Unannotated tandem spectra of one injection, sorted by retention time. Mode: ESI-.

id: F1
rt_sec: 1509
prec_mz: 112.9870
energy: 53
Mz: [68.9959,112.9871]
ab: [999,42]

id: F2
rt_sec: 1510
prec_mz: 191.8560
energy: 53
Mz: [61.9883,63.9926,91.9892,120.9621,145.8638,163.8743,191.8566]
ab: [999,40,40,37,579,333,65]

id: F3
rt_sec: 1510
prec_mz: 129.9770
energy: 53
Mz: [61.9883,69.3837,88.0413,98.3349]
ab: [999,32,34,31]

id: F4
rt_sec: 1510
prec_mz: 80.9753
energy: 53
Mz: [69.9910,73.0752]
ab: [999,907]

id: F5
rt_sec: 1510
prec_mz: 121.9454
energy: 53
Mz: [51.4627,54.4282,57.2193,61.9884,77.3493,94.0309]
ab: [89,77,77,999,92,135]

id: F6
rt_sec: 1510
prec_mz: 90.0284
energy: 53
Mz: [56.9096,69.0253,74.0061,90.0288]
ab: [328,366,397,999]

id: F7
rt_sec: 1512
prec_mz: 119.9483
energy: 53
Mz: [61.9884,66.3874,77.5779,91.9927]
ab: [999,33,33,57]

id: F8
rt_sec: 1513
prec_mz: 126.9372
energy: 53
Mz: [59.0360,72.0754,82.0775,82.9465,115.1047,125.0271]
ab: [156,185,167,999,190,187]

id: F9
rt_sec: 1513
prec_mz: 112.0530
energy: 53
Mz: [64.9921,82.0351,91.9897,112.0530]
ab: [148,158,241,999]

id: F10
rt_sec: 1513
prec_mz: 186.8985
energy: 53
Mz: [59.0064,61.9883,77.0181,91.9919,119.9088,122.8958,140.8287,186.8997]
ab: [43,999,49,54,53,456,54,62]

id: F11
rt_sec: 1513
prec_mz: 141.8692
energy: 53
Mz: [55.7121,61.3718,70.0966,73.8015,91.9933,117.7865,128.4487]
ab: [898,796,798,766,815,935,999]

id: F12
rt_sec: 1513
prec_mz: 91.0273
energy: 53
Mz: [55.1155,66.0592,76.7544]
ab: [943,830,999]

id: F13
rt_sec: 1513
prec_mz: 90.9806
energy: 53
Mz: [50.5883,65.3578,72.5275]
ab: [853,882,999]

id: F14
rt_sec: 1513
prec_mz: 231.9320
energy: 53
Mz: [61.9884,72.3703,77.6932,83.7933,84.4329,91.9894,99.9265,105.1953]
ab: [999,71,82,82,64,113,110,102]

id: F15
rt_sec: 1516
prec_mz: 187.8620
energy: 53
Mz: [61.9883,141.8695,159.8800,187.8622]
ab: [999,684,457,71]

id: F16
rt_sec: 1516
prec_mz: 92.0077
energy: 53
Mz: [51.1747,83.2719]
ab: [984,999]

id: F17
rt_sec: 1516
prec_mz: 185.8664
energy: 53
Mz: [51.0002,57.9756,61.9883,139.8743,157.8845]
ab: [58,121,999,590,400]

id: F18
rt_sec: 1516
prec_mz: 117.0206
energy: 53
Mz: [73.0296,75.0013,91.9913,99.9271,117.0207]
ab: [999,124,254,127,198]

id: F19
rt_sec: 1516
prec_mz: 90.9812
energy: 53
Mz: [61.4600]
ab: [999]

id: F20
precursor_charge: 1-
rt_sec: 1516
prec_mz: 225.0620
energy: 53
Mz: [61.9885,87.9259,91.9919,104.9294,129.8928,140.8796,143.8674]
ab: [999,518,337,853,276,275,271]

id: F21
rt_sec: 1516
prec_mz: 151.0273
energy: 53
Mz: [53.9138,65.0098,91.9897,108.0215,151.0274]
ab: [477,586,839,999,919]

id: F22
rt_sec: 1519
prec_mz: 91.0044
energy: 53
Mz: [52.5528,66.5513,86.9920]
ab: [871,891,999]

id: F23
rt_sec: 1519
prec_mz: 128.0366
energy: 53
Mz: [54.2109,54.8303,58.4917,61.9194,84.9549,92.1790,120.2385,128.0368]
ab: [56,54,63,55,68,65,59,999]

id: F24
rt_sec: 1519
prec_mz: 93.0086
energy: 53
Mz: [62.7919,73.9660,88.5048,91.1236]
ab: [732,833,872,999]

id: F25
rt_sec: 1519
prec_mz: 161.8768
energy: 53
Mz: [58.0792,91.9915,143.8667,154.1123,161.8777]
ab: [138,183,999,155,697]

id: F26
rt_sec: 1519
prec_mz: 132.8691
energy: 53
Mz: [68.9958,69.0004,91.9914,112.9871,132.8695]
ab: [653,94,253,147,999]

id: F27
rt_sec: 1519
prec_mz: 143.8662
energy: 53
Mz: [54.2776,59.2427,70.9262,74.8189,90.9194,91.9928,113.8120]
ab: [620,650,672,738,736,999,805]

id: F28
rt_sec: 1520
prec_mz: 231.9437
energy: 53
Mz: [61.9884,68.1010,99.9267,184.0184,188.0376]
ab: [999,56,107,77,82]

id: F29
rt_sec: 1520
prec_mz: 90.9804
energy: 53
Mz: [55.6251,67.4252,69.0207,69.1149,70.4375,72.3970,77.0109,82.7130,85.6780]
ab: [879,996,770,928,849,970,856,999,968]

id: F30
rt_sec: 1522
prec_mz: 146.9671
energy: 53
Mz: [61.9884]
ab: [999]

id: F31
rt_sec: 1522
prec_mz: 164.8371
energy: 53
Mz: [55.0164,83.2347,91.9889,95.5101,101.4796,111.1759,114.2032,119.6765,164.8368]
ab: [58,81,104,65,74,84,72,68,999]

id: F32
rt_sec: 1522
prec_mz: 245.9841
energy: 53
Mz: [61.9883]
ab: [999]

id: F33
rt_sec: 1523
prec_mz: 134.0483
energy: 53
Mz: [55.9937,91.9889,91.9936,92.0266,107.0377,134.0488]
ab: [126,228,209,191,235,999]

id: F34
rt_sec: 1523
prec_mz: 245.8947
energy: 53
Mz: [61.9883]
ab: [999]

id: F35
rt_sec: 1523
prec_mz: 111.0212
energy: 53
Mz: [56.0775,65.6161,81.5225,91.9909,97.1721,111.0213]
ab: [378,393,350,547,454,999]

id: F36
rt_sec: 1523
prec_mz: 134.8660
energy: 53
Mz: [65.0145,66.0097,89.0253,92.0261,110.9448,134.8669]
ab: [332,201,112,999,86,591]

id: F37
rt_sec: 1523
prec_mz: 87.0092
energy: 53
Mz: [52.5051,56.6322,58.9501,62.5140,65.5800,70.9443,84.2178]
ab: [832,831,746,828,798,873,999]

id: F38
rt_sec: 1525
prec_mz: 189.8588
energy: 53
Mz: [61.9883,143.8665,161.8771,189.8594]
ab: [999,569,397,59]

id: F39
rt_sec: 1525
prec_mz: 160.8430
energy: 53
Mz: [52.4907,52.7988,69.9841,84.5348,108.1525,113.8340,160.8435]
ab: [17,17,21,19,19,21,999]

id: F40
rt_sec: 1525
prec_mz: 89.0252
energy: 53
Mz: [52.4190,69.1395,71.0139,89.0251]
ab: [14,14,32,999]

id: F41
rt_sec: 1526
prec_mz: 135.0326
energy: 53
Mz: [60.0106,65.0146,66.0098,89.0253,91.9923,92.0263,122.9752,135.0324]
ab: [74,330,183,191,132,999,80,686]

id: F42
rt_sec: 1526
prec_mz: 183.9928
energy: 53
Mz: [57.9757,68.9959,69.9993,90.8688,91.9901,112.9875,113.9906,128.9580]
ab: [112,999,439,79,122,88,225,71]

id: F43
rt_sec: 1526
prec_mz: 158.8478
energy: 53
Mz: [51.8869,53.7707,57.4611,60.3937,74.1366,84.1529,110.6221,132.2507,158.8489]
ab: [437,509,444,435,468,559,530,578,999]

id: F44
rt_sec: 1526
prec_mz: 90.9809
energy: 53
Mz: [65.4069]
ab: [999]

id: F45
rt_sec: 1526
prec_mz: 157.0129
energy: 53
Mz: [74.6431,77.4772,80.2127,87.5957,89.0251,91.1802,103.8265,104.5216,110.9832,137.5353]
ab: [321,288,309,278,999,311,285,323,297,344]

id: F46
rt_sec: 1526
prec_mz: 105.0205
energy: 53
Mz: [59.0138,91.9886,91.9937]
ab: [999,404,280]

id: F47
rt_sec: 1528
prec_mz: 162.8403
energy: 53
Mz: [61.9883,162.8405]
ab: [175,999]

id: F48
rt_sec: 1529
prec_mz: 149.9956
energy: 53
Mz: [91.9899,99.0369,132.9249,149.9954]
ab: [999,649,719,885]

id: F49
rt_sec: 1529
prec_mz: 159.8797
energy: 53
Mz: [61.9884,128.0337,141.8696,159.8797]
ab: [614,107,999,673]

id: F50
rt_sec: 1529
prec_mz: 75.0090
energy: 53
Mz: [53.1933,75.0091]
ab: [112,999]

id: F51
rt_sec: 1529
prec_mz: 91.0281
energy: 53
Mz: [50.6158,50.7475,53.6834,68.6598,73.9408]
ab: [860,845,856,999,993]

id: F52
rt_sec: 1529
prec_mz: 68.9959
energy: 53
Mz: [55.3067,57.0921,57.8353,61.6486,63.7540]
ab: [943,913,947,999,856]

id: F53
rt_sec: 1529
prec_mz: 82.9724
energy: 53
Mz: [50.3178,60.7417,61.7570,71.8811]
ab: [706,889,814,999]

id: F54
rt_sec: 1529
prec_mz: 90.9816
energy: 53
Mz: [62.5181]
ab: [999]

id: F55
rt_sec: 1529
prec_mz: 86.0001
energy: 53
Mz: [53.5867,70.5155,75.6806,86.0002]
ab: [223,217,281,999]

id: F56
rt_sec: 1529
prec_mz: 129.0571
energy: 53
Mz: [50.0259,84.9438,104.9374,127.1340]
ab: [250,999,286,314]

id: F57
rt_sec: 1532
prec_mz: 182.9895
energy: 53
Mz: [68.9959,112.9871]
ab: [999,249]

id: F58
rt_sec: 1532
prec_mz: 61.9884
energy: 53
Mz: [61.9884]
ab: [999]

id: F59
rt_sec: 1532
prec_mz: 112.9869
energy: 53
Mz: [68.9958,91.9922,112.9870]
ab: [999,30,40]

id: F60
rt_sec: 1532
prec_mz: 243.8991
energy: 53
Mz: [61.9883,103.9218,119.0768,133.1368]
ab: [999,33,33,32]

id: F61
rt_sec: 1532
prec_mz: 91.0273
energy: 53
Mz: [55.0037,56.0087,57.0047,63.9097,70.8997,71.0029,71.0604,71.0654,72.9180,75.9828]
ab: [915,784,816,768,721,863,934,761,999,812]

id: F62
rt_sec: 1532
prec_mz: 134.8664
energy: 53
Mz: [65.0146,66.0098,89.0251,91.9893,91.9943,92.0262,134.8669]
ab: [365,190,143,129,104,999,714]

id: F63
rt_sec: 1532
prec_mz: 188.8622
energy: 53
Mz: [61.9884,124.8926,141.8691,142.8698,160.8805]
ab: [999,282,133,361,96]

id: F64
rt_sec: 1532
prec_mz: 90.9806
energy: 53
Mz: [62.9599,67.7477]
ab: [906,999]

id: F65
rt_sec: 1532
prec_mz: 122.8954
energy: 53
Mz: [70.9076,78.9589,91.9900,122.8961]
ab: [709,790,914,999]

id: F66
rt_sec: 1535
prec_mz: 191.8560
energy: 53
Mz: [61.9883,63.9926,77.9471,77.9680,85.9018,145.8636,163.8742,191.8562]
ab: [999,39,33,35,43,639,359,60]

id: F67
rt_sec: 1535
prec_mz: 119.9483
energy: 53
Mz: [61.9883]
ab: [999]

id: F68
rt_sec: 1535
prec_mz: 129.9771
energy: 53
Mz: [61.9883,87.6399,114.1020]
ab: [999,30,33]

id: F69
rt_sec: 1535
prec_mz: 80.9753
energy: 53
Mz: [50.5985,50.7151,52.9157,73.1781,76.7271]
ab: [809,999,930,981,849]

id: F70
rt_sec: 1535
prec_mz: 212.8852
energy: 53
Mz: [61.9884,120.9003,184.9044,194.0778]
ab: [708,999,134,87]

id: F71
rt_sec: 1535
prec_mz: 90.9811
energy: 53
Mz: [50.9385,59.8412,61.6303,79.2990,88.6481]
ab: [755,875,917,999,959]

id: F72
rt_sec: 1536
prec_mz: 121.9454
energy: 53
Mz: [61.9884,91.9895,91.9945,94.0308]
ab: [999,192,120,121]

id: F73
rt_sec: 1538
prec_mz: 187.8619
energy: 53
Mz: [61.9883,141.8694,159.8800,187.8621]
ab: [999,674,466,61]

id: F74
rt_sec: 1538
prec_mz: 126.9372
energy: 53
Mz: [52.2574,53.6664,53.9292,62.3011,82.9465,86.6861,104.7664,116.4404,119.4852]
ab: [101,114,94,131,999,144,156,130,132]

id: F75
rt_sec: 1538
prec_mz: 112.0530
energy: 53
Mz: [67.0368,77.8865,91.9900,112.0532]
ab: [93,97,128,999]

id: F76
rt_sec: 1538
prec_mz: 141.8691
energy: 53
Mz: [54.0741,56.6439,57.2999,61.5747,76.2929,91.9931,141.8698]
ab: [472,452,466,585,515,711,999]

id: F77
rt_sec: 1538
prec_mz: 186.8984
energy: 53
Mz: [61.9884,91.9890,122.8957,159.9843,172.9868,186.8978]
ab: [999,69,403,49,58,88]

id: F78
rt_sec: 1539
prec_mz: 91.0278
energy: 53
Mz: [50.4735,53.0933,54.8099,56.2532,58.1595]
ab: [809,865,890,999,800]

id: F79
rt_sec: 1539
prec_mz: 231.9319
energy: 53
Mz: [61.9883,75.8925,75.8979,140.1415]
ab: [999,54,52,73]

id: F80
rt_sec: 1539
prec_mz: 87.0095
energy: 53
Mz: [52.9392,62.7058,81.0739]
ab: [964,962,999]

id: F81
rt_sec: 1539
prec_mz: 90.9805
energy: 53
Mz: [53.3963,70.0581,74.5225]
ab: [887,961,999]

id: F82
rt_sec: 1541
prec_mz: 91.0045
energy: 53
Mz: [51.1791]
ab: [999]

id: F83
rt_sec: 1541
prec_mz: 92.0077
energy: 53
Mz: [54.3711,58.7309,59.7860,67.0406,70.5480,82.6824,88.8255]
ab: [727,837,999,958,769,969,854]

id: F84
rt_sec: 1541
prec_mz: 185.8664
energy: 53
Mz: [61.9883,91.9887,91.9934,139.8743,157.8846]
ab: [999,61,86,585,416]

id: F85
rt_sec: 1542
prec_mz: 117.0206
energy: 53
Mz: [73.0297,77.0154,91.9899,99.9268,117.0208]
ab: [999,110,160,165,286]

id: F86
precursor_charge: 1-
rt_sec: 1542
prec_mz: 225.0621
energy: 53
Mz: [61.9886,76.3980,87.9264,88.6280,104.9299,108.2193,110.3524,184.6453]
ab: [999,291,733,284,759,296,267,343]

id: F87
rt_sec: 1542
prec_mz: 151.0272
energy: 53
Mz: [65.9986,80.0369,91.9904,151.0270]
ab: [400,467,517,999]

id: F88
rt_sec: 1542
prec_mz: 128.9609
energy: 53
Mz: [51.1935,56.4739,61.9690,72.7149,74.7207,76.8682,84.9436]
ab: [237,190,167,173,167,166,999]

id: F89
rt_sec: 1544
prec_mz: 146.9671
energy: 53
Mz: [61.9884]
ab: [999]

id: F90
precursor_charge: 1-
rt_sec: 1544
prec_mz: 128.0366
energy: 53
Mz: [50.6050,56.2526,85.1731,128.0368]
ab: [74,70,80,999]

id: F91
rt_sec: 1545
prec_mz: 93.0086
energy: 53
Mz: [57.9594,60.9605,65.0145]
ab: [856,744,999]

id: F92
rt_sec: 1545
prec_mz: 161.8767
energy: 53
Mz: [111.1275,143.8662,161.8771]
ab: [127,999,507]

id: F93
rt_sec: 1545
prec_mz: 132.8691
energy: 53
Mz: [68.9533,68.9959,91.9934,112.9871,115.0041,132.8695]
ab: [98,714,190,168,142,999]

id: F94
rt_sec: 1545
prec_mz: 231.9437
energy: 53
Mz: [61.9884,91.9877,99.9268,136.9385]
ab: [999,64,113,47]

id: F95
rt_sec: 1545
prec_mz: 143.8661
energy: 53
Mz: [68.0201,68.9390,70.0857,76.8988,91.9936,102.0186,104.0046,119.0721,127.1276,143.8664]
ab: [743,678,672,897,743,620,735,746,769,999]

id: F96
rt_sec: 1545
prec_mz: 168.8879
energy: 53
Mz: [61.9883,122.8958,155.0920,158.1242]
ab: [999,960,329,339]

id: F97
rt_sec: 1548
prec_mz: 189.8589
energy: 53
Mz: [61.9883,143.8665,161.8770,189.8590]
ab: [999,614,458,77]

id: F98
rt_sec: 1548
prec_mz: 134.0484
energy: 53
Mz: [91.9913,92.0265,107.0379,134.0485]
ab: [457,272,464,999]

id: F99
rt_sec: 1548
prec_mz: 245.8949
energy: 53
Mz: [61.9883]
ab: [999]

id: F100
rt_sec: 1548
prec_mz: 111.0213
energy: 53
Mz: [78.9596,91.9903,93.9383,111.0215]
ab: [450,596,334,999]

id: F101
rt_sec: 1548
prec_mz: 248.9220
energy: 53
Mz: [66.0119,99.9272,141.8138,206.0623]
ab: [463,999,507,575]

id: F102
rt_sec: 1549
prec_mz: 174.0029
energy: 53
Mz: [53.8999,58.0490,61.9884,91.9902,94.0172,127.8252]
ab: [62,87,999,191,71,73]

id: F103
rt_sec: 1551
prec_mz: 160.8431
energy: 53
Mz: [53.3730,66.5585,70.3892,81.6632,91.9894,125.0350,160.8434]
ab: [17,19,17,19,28,21,999]

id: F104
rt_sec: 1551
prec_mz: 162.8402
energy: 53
Mz: [54.0454,60.7218,61.9884,63.3743,99.5176,130.4973,162.8405]
ab: [19,16,135,17,18,16,999]

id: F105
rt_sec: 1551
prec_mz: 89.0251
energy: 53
Mz: [71.0140,83.9187,87.0095,89.0251]
ab: [43,18,28,999]

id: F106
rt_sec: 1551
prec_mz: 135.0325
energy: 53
Mz: [54.0645,65.0146,66.0098,89.0252,91.9882,92.0263,97.9216,119.8673,133.0174,135.0328]
ab: [57,392,166,114,95,999,60,68,73,603]

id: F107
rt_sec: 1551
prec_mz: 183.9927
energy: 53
Mz: [57.9755,68.9959,69.9992,91.9914,113.9904,140.0272,167.0107]
ab: [163,999,599,143,258,88,78]

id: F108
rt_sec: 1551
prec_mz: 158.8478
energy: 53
Mz: [61.8698,69.1377,74.7187,74.9411,122.9707,158.8468]
ab: [431,428,418,366,402,999]

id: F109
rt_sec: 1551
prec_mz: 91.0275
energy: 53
Mz: [66.7366]
ab: [999]

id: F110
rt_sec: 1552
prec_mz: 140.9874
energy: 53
Mz: [53.8538,69.5560,74.1262,96.3095,121.9578]
ab: [894,985,867,999,983]

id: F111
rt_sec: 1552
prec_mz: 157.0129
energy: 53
Mz: [76.6403,89.0254,91.9905,102.4291,128.7814,134.4932]
ab: [256,999,555,273,291,286]

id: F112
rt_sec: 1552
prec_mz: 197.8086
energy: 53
Mz: [53.0262,61.9883,91.9912,160.8439,162.8413]
ab: [51,999,82,80,152]

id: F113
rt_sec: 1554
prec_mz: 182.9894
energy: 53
Mz: [68.9958,112.9871]
ab: [999,253]

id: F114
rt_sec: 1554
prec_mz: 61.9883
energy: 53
Mz: [61.9884]
ab: [999]

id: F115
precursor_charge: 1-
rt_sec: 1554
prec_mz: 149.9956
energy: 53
Mz: [81.0504,91.9898,106.0059,149.9959]
ab: [756,999,856,969]

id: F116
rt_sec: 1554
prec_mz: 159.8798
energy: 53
Mz: [61.9883,141.8696,159.8799]
ab: [573,999,787]

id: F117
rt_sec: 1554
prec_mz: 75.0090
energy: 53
Mz: [54.3763,54.6122,56.6264,75.0091]
ab: [102,92,97,999]

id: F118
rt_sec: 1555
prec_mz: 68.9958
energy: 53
Mz: [60.2899,62.3666,64.4071]
ab: [882,925,999]

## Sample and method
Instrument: Thermo Q Exactive Orbitrap
Run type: pooled QC
Run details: treatment group: Quality Control; material: Duodenum; sample source: Quality Control; chromatography: HILIC; Merck SeQuant ZIC-HILIC (150 x 2.1 mm, 5 µm)
Data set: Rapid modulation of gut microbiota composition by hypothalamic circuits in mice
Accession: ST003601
